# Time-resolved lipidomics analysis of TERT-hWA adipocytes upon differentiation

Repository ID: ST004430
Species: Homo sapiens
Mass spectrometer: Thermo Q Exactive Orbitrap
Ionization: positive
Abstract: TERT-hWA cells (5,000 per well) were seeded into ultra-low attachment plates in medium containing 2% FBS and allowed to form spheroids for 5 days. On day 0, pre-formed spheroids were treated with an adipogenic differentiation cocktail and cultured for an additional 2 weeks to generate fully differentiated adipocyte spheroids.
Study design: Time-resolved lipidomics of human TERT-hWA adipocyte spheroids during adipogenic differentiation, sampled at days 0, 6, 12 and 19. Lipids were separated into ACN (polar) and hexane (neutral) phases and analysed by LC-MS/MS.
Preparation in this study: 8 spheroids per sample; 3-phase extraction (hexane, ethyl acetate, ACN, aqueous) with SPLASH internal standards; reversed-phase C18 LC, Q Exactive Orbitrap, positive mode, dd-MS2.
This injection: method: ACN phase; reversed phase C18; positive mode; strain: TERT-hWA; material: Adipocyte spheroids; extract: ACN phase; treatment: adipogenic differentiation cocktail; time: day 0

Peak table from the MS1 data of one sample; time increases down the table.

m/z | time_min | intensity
369.189 | 31.08 | 1.2e5
343.173 | 31.08 | 9.8e4
255.121 | 31.08 | 9.0e4
288.225 | 31.08 | 8.6e4
462.147 | 31.08 | 7.6e4
309.284 | 31.08 | 5.9e4
336.238 | 31.08 | 5.1e4
748.855 | 31.12 | 6.6e4
288.217 | 31.12 | 6.4e4
290.277 | 31.12 | 5.3e4
261.243 | 31.16 | 1.3e5
253.142 | 31.16 | 1.2e5
297.131 | 31.16 | 1.2e5
293.196 | 31.16 | 8.9e4
555.177 | 31.16 | 6.2e4
330.264 | 31.16 | 5.8e4
372.066 | 31.16 | 5.7e4
477.906 | 31.16 | 5.3e4
352.983 | 31.21 | 1.1e5
672.526 | 31.21 | 6.7e4
344.035 | 31.21 | 6.7e4
295.943 | 31.21 | 5.4e4
287.148 | 31.21 | 5.1e4
385.235 | 31.25 | 1.0e5
541.451 | 31.25 | 7.8e4
538.146 | 31.25 | 6.3e4
274.165 | 31.30 | 1.5e5
279.121 | 31.30 | 7.1e4
300.114 | 31.30 | 5.8e4
268.199 | 31.30 | 5.5e4
306.944 | 31.34 | 1.2e5
455.314 | 31.34 | 7.4e4
300.181 | 31.34 | 6.4e4
381.341 | 31.34 | 5.8e4
429.320 | 31.34 | 5.7e4
274.171 | 31.34 | 5.4e4
659.514 | 31.34 | 4.9e4
317.136 | 31.38 | 9.1e4
280.176 | 31.38 | 5.5e4
682.807 | 31.47 | 1.1e5
774.274 | 31.47 | 5.9e4
253.121 | 31.47 | 5.8e4
374.063 | 31.47 | 5.6e4
281.100 | 31.47 | 5.3e4
477.333 | 31.47 | 4.8e4
414.313 | 31.52 | 1.6e5
286.908 | 31.52 | 1.2e5
383.169 | 31.52 | 8.3e4
538.164 | 31.52 | 6.5e4
628.500 | 31.56 | 1.1e5
271.190 | 31.56 | 7.5e4
283.176 | 31.56 | 7.0e4
536.804 | 31.56 | 6.1e4
284.222 | 31.56 | 6.0e4
252.217 | 31.56 | 5.5e4
322.296 | 31.56 | 5.2e4
384.347 | 31.56 | 4.7e4
367.173 | 31.60 | 1.0e5
310.223 | 31.60 | 7.9e4
311.295 | 31.60 | 6.9e4
257.211 | 31.60 | 6.0e4
284.994 | 31.65 | 1.3e5
738.826 | 31.65 | 7.1e4
319.285 | 31.65 | 6.3e4
538.801 | 31.65 | 5.4e4
252.051 | 31.65 | 5.4e4
363.311 | 31.65 | 4.7e4
344.866 | 31.69 | 1.3e5
251.164 | 31.69 | 1.1e5
429.262 | 31.74 | 1.5e5
337.235 | 31.74 | 1.0e5
641.839 | 31.74 | 9.8e4
253.216 | 31.74 | 9.1e4
422.290 | 31.74 | 8.9e4
293.136 | 31.74 | 8.5e4
555.177 | 31.74 | 6.1e4
328.249 | 31.74 | 5.6e4
307.304 | 31.74 | 5.2e4
307.189 | 31.74 | 5.0e4
341.267 | 31.74 | 5.0e4
385.184 | 31.78 | 1.3e5
252.189 | 31.78 | 1.1e5
408.333 | 31.78 | 6.2e4
367.210 | 31.78 | 5.6e4
562.521 | 31.78 | 5.3e4
302.160 | 31.78 | 5.0e4
391.108 | 31.83 | 1.3e5
488.956 | 31.83 | 1.0e5
387.136 | 31.83 | 6.1e4
351.330 | 31.87 | 9.7e4
397.184 | 31.87 | 8.8e4
371.101 | 31.87 | 6.1e4
267.232 | 31.87 | 6.1e4
291.157 | 31.87 | 5.4e4
286.165 | 31.87 | 5.3e4
567.322 | 31.91 | 1.6e5
265.105 | 31.91 | 7.7e4
585.477 | 31.91 | 6.6e4
601.472 | 31.91 | 5.9e4
267.269 | 31.91 | 5.8e4
